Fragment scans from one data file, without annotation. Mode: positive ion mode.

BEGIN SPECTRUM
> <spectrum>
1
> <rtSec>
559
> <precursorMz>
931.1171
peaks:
80.9471=0.068
87.0421=0.278
101.0725=0.075
115.0722=0.068
145.0842=0.122
159.1008=0.090
171.1031=0.075
177.1162=0.083
190.0992=0.099
200.1251=0.068
203.1251=0.212
233.1777=0.109
261.1753=0.146
269.2462=0.176
283.1766=0.114
283.2647=0.281
284.2642=0.139
299.0607=0.079
309.2751=0.084
311.2952=0.227
312.3025=0.073
313.1991=0.081
345.2267=0.084
355.0670=0.083
395.3918=0.068
445.2868=0.081
475.2888=0.086
591.3671=0.098
631.3956=0.094
762.6146=0.075
897.8693=0.084
923.4574=0.079
928.4830=0.096
928.6287=0.146
929.1473=0.152
931.1185=1.000
END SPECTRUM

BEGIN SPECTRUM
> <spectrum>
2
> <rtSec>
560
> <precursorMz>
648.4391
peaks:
117.0914=0.118
175.1298=0.116
178.1237=0.079
205.9677=0.072
208.8932=0.129
233.1701=0.105
252.2819=0.072
255.1570=0.111
256.9307=0.107
269.2299=0.079
269.2528=0.081
295.9004=0.090
371.2472=0.140
429.2700=0.085
438.2945=0.109
447.2960=0.131
457.2800=0.074
488.3186=0.079
554.3793=0.090
563.3742=0.111
621.4127=0.079
648.4394=1.000
END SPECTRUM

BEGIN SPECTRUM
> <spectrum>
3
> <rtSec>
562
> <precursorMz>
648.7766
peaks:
104.9932=0.537
117.0889=0.552
143.0455=0.522
157.1236=0.522
175.1361=0.836
252.8773=0.522
264.2703=0.522
295.8865=0.612
313.2003=1.000
317.8754=0.851
319.2354=0.493
371.2401=0.522
380.2318=0.537
429.2752=0.672
496.8273=0.508
505.3393=0.941
506.3494=0.612
563.3812=0.537
574.3694=0.522
588.5496=0.493
621.4130=0.642
636.8275=0.508
643.1804=0.911
646.4146=0.522
646.9333=0.612
END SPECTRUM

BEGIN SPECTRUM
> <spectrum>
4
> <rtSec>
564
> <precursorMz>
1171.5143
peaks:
89.0584=0.301
101.0417=0.101
115.0765=0.181
119.0508=0.306
120.0530=0.137
131.0704=0.117
133.0859=1.000
134.0870=0.130
145.0708=0.155
147.0470=0.477
159.1011=0.199
163.0787=0.350
167.0522=0.104
177.1122=0.422
189.0941=0.270
191.0843=0.158
207.1052=0.588
210.1156=0.104
221.1424=0.246
233.1174=0.202
239.0921=0.282
251.1317=0.477
252.1328=0.187
266.1674=0.104
281.2485=0.117
295.1582=0.119
299.0598=0.109
300.0607=0.096
301.0611=0.114
310.2792=0.114
339.1844=0.135
356.0777=0.124
647.3701=0.111
733.4412=0.096
1168.5544=0.109
1171.5204=0.308
END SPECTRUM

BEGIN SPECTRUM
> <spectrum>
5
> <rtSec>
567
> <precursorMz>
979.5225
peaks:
87.0478=0.055
89.0574=0.066
115.0771=0.098
133.0860=0.159
163.0815=0.077
165.0850=0.054
167.0571=0.055
177.1070=0.055
185.1581=0.055
188.1217=0.057
207.1030=0.088
218.0170=0.060
225.0477=0.090
227.1994=0.090
239.0936=0.085
251.1255=0.077
252.1429=0.096
255.2312=0.520
256.2361=0.071
283.2634=1.000
284.2651=0.334
299.0647=0.061
309.2753=0.063
311.2099=0.057
311.2960=0.203
312.2967=0.107
355.0728=0.123
388.2705=0.061
427.1907=0.060
439.2313=0.054
491.3600=0.058
535.8583=0.065
833.9476=0.057
921.7098=0.055
974.6463=0.057
976.5056=0.055
END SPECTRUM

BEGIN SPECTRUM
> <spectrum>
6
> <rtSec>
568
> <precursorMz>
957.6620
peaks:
87.0434=0.185
117.0894=0.115
119.0526=0.112
133.0877=0.139
145.0877=0.065
147.0491=0.106
148.0474=0.071
149.0422=0.111
157.1216=0.089
163.0787=0.111
175.1330=0.154
177.1113=0.089
203.1267=0.208
204.1313=0.103
207.1046=0.094
225.0506=0.070
231.1418=0.067
233.1754=0.108
255.2333=0.211
261.1689=0.070
283.1725=0.063
283.2635=1.000
284.2670=0.292
311.2939=0.153
312.2968=0.063
331.0017=0.059
355.0702=0.055
475.2887=0.057
649.4245=0.060
955.1928=0.060
956.0877=0.059
957.6623=0.177
END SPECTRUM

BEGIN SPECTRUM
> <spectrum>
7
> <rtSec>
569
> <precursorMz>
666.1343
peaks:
99.0815=0.253
117.0905=1.000
215.1450=0.221
255.1612=0.260
281.2522=0.234
283.2574=0.247
287.0057=0.247
291.2161=0.377
331.2227=0.240
342.7266=0.266
371.2403=0.247
380.2356=0.370
389.2572=0.234
390.2612=0.221
391.2572=0.214
409.2604=0.234
416.9304=0.240
447.2812=0.286
458.2988=0.299
468.3290=0.214
485.3795=0.240
505.3480=0.292
621.4119=0.234
647.4225=0.422
656.9142=0.292
663.4021=0.221
END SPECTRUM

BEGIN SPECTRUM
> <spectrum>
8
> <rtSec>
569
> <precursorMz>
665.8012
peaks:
115.0736=0.570
117.0897=0.626
175.1332=1.000
219.0743=0.336
226.9565=0.393
233.1790=0.458
283.2654=0.851
371.2389=0.393
436.9384=0.355
447.2864=0.365
458.8128=0.346
486.3679=0.383
524.8528=0.355
539.8173=0.327
632.0980=0.336
662.4186=0.514
662.4691=0.393
END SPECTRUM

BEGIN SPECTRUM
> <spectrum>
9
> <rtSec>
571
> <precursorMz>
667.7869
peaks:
113.0704=0.115
117.0923=0.197
128.9510=0.103
175.1343=0.152
201.1351=0.118
233.0262=0.115
233.1780=0.136
255.1625=0.173
291.2231=0.182
295.8966=0.148
311.2971=0.142
313.1986=0.164
351.2212=0.145
368.9566=0.124
389.2565=0.170
438.2932=0.230
447.2840=0.167
487.3259=0.121
496.3479=0.130
583.4180=0.103
621.4268=0.103
647.7844=0.127
661.3879=0.115
665.5685=0.103
667.7858=1.000
END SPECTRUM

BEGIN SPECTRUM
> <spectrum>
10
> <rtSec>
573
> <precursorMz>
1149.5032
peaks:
87.0427=0.192
89.0589=0.513
115.0732=0.195
119.0506=0.351
131.0699=0.166
133.0848=1.000
145.0655=0.205
147.0456=0.735
147.0747=0.192
159.1000=0.252
163.0781=0.576
164.0801=0.182
177.1128=0.517
178.1173=0.169
189.0945=0.238
203.1268=0.176
207.1033=0.844
208.1063=0.265
225.1087=0.149
233.1178=0.235
239.0961=0.156
251.1298=0.553
253.2161=0.162
275.1577=0.152
278.1511=0.185
295.1576=0.308
296.1630=0.205
299.0619=0.225
313.1691=0.152
359.0284=0.212
383.2087=0.225
427.2345=0.159
603.3417=0.209
1145.5267=0.162
1148.0023=0.179
1149.4958=0.411
END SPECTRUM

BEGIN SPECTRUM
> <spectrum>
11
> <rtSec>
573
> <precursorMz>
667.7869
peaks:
87.0431=0.107
99.0814=0.067
117.0928=0.079
157.1009=0.067
162.9997=0.067
175.1350=0.091
186.1320=0.074
233.1774=0.103
271.0234=0.077
295.8948=0.098
302.2078=0.067
312.3026=0.084
385.2546=0.081
389.2438=0.135
408.9456=0.102
429.2839=0.096
447.2955=0.158
506.3372=0.067
524.8422=0.084
533.3465=0.074
545.3452=0.081
667.7861=1.000
END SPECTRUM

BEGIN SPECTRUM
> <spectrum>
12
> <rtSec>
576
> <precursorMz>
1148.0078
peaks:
77.0026=0.095
89.0586=0.572
115.0738=0.121
119.0510=0.352
124.0814=0.076
131.0712=0.116
133.0852=1.000
134.0898=0.078
147.0475=0.347
149.0427=0.137
159.1007=0.152
163.0789=0.478
164.0836=0.113
165.0565=0.125
175.0967=0.118
177.1124=0.416
189.0938=0.307
190.0981=0.115
205.1321=0.082
207.1046=0.620
208.1089=0.148
233.1198=0.115
239.0959=0.103
249.1498=0.115
251.1313=0.435
265.1636=0.078
281.2446=0.101
293.1769=0.076
295.1551=0.082
299.0610=0.153
355.0685=0.218
427.2416=0.095
557.3365=0.133
601.3607=0.116
1144.5718=0.079
1148.0087=0.089
END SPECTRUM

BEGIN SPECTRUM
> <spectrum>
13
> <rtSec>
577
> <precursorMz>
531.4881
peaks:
101.0757=0.083
105.0036=0.083
147.0132=0.069
184.8872=0.174
190.0157=0.083
195.9702=0.160
223.0936=0.069
234.0230=0.083
334.8970=0.122
368.9386=0.152
387.9788=0.091
531.4871=1.000
END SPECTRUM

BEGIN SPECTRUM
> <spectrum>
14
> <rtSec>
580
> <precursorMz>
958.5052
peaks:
87.0432=0.075
89.0510=0.077
113.0619=0.066
115.0752=0.116
119.0534=0.066
147.0491=0.136
160.1042=0.063
163.0786=0.079
165.0569=0.081
167.0514=0.086
177.1134=0.159
189.0916=0.097
191.0961=0.134
207.0353=0.072
207.1030=0.113
208.1083=0.138
221.1361=0.093
225.0445=0.106
239.1011=0.088
255.2315=0.594
256.2355=0.120
281.2469=0.182
283.2632=1.000
284.2652=0.272
295.1683=0.073
309.2381=0.068
309.2827=0.070
311.2962=0.202
312.3011=0.081
321.1023=0.064
533.3306=0.068
929.1188=0.063
954.9976=0.095
956.5491=0.068
958.5019=0.104
END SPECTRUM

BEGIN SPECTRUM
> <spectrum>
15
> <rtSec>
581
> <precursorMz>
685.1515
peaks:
99.0836=0.393
117.0922=1.000
145.0917=0.348
175.1337=0.839
197.1225=0.322
237.1104=0.313
249.1324=0.330
255.1608=0.509
269.2453=0.366
283.2658=0.366
291.2180=0.420
313.1990=0.313
331.2160=0.429
342.2165=0.393
351.2278=0.357
368.9519=0.420
372.2415=0.322
389.2428=0.339
399.2590=0.339
409.2608=0.322
437.7891=0.304
447.2876=0.322
583.3967=0.473
584.4072=0.375
666.4582=0.330
677.4394=0.330
683.4437=0.697
END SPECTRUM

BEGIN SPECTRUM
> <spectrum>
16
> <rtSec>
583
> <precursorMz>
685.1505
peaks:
117.0906=0.486
175.1339=1.000
188.1021=0.343
195.9716=0.419
203.1287=0.438
233.1752=0.819
234.1911=0.419
255.1560=0.352
313.1927=0.467
331.2122=0.524
346.9800=0.371
372.2635=0.343
409.2707=0.476
429.2784=0.419
447.2840=0.486
457.2871=0.495
466.2961=0.448
505.2841=0.352
505.3420=0.705
574.3845=0.352
597.8858=0.352
621.4148=0.514
641.4261=0.362
641.8940=0.410
652.4399=0.352
END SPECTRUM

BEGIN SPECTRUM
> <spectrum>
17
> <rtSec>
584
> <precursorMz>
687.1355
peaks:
87.0455=0.065
117.0886=0.130
144.0739=0.059
147.0145=0.064
295.9029=0.065
317.8788=0.103
332.2238=0.070
347.2256=0.085
368.9524=0.060
371.1763=0.099
371.2361=0.108
389.2469=0.065
400.7602=0.059
409.7661=0.060
424.2654=0.062
438.7758=0.080
459.3098=0.062
505.3305=0.065
525.3632=0.064
550.8287=0.065
612.9188=0.062
670.7602=0.060
671.1080=0.065
679.4615=0.069
685.4299=0.119
687.1320=1.000
END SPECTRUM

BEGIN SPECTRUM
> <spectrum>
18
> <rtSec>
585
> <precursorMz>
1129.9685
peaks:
115.0752=0.093
119.0527=0.234
133.0853=0.607
145.0675=0.190
147.0473=0.209
159.1013=0.215
163.0807=0.241
167.0389=0.084
167.0594=0.152
177.1110=0.374
178.1112=0.120
189.0918=0.112
191.0683=0.086
193.0723=0.084
205.1225=0.108
207.1037=0.411
221.0882=0.099
221.1362=0.114
225.0428=0.120
233.1158=0.135
239.0955=0.264
240.0934=0.124
251.1314=0.207
281.2473=0.112
295.1034=0.129
295.2640=0.152
297.2882=0.105
299.0623=0.116
355.0664=0.110
602.3702=0.089
1126.5006=0.091
1126.6154=0.127
1126.9946=0.211
1127.4910=0.137
1127.9949=0.152
1129.9648=1.000
END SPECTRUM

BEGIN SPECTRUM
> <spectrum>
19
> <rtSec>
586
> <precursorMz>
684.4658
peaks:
87.0437=0.806
118.1014=0.528
133.0863=0.528
157.1237=0.556
175.1323=0.611
203.1282=0.764
215.1390=0.708
233.1785=0.500
291.2129=0.556
317.8820=0.694
359.2018=0.667
368.9526=0.514
371.2374=0.764
380.2369=0.514
389.2457=0.958
394.2563=0.625
417.2106=0.833
438.7944=0.528
481.3062=0.667
487.3198=0.597
505.3331=1.000
559.8667=0.569
597.3745=0.500
632.4371=0.583
666.9609=0.542
679.4421=0.639
680.9348=0.528
END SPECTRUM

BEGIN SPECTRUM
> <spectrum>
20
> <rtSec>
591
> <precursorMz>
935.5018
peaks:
102.0652=0.104
119.0497=0.089
120.0617=0.082
145.0630=0.082
147.0471=0.147
163.0733=0.120
166.0893=0.087
177.1123=0.291
189.0974=0.156
195.9635=0.087
207.1080=0.160
221.0770=0.080
221.1408=0.124
251.1321=0.091
252.1303=0.093
254.1422=0.089
255.2329=0.296
256.2369=0.091
261.1714=0.082
268.0974=0.082
281.2476=0.098
283.2624=1.000
284.2652=0.293
311.2953=0.396
332.2672=0.124
359.2985=0.124
401.1388=0.084
537.4962=0.093
565.7772=0.089
692.0593=0.084
725.1572=0.084
911.9777=0.116
933.4684=0.100
END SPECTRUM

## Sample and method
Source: Homo sapiens
Instrument: maXis
Preparation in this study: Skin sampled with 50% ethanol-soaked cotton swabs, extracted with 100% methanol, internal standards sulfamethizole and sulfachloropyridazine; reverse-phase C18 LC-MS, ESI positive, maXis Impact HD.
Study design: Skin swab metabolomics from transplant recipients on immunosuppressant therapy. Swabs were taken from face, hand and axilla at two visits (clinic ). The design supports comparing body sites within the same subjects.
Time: lab visit
Treatment: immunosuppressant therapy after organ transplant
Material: axilla skin swab
Method: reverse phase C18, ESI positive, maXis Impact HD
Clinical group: transplant recipients, chronic illness
Extract: methanol 100%
Side: Left
Dataset: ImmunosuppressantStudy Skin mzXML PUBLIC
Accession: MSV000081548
